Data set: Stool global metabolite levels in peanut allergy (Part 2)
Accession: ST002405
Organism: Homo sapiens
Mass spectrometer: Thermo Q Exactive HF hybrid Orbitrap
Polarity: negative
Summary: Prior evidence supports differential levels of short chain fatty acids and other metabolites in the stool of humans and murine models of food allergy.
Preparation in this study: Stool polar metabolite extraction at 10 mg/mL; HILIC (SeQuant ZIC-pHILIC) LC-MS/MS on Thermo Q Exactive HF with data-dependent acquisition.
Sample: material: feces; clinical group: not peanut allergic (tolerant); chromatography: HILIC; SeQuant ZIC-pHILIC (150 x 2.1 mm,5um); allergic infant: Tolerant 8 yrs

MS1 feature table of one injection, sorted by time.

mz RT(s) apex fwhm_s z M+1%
368.1573 755 8.9e4 16 - -
118.0501 755 6.4e4 13 - -
325.0776 756 6.9e4 20 - -
340.1514 757 4.9e4 13 - -
404.1046 759 2.4e5 17 - -
91.0390 759 6.5e4 51 - -
131.0344 759 5.9e4 10 - -
182.0090 759 5.6e4 14 - -
90.0267 759 5.2e4 14 - -
313.1407 759 5.1e4 17 - -
335.0622 759 5.0e4 13 - -
167.0174 759 4.9e4 9 - -
207.0505 760 6.2e4 17 - -
163.0243 761 1.2e5 13 - -
133.0135 761 9.0e4 14 - -
116.9960 761 8.4e4 11 - -
131.0901 762 5.3e4 13 - -
167.9966 762 4.4e4 13 - -
275.1249 764 1.2e5 13 1 17
128.0169 765 1.1e5 13 - -
148.0431 765 7.6e4 6 - -
116.0168 766 1.9e5 9 - -
102.0552 766 4.7e4 25 - -
94.9629 766 4.6e4 17 - -
128.0347 766 4.5e4 18 - -
171.0294 768 4.4e4 14 - -
111.0192 769 7.2e4 20 - -
122.9668 769 4.6e4 17 - -
148.0432 771 7.5e4 15 - -
117.0549 771 5.7e4 26 - -
299.0982 771 4.4e4 17 - -
131.0901 771 4.4e4 18 - -
239.0164 773 7.8e4 14 - -
95.9792 773 7.1e4 67 - -
117.0743 773 4.4e4 39 - -
247.0308 774 7.1e4 14 - -
179.0017 774 5.5e4 12 - -
300.3485 774 5.0e4 4 - -
253.0464 775 1.0e5 12 1 10
225.0072 777 7.7e4 13 - -
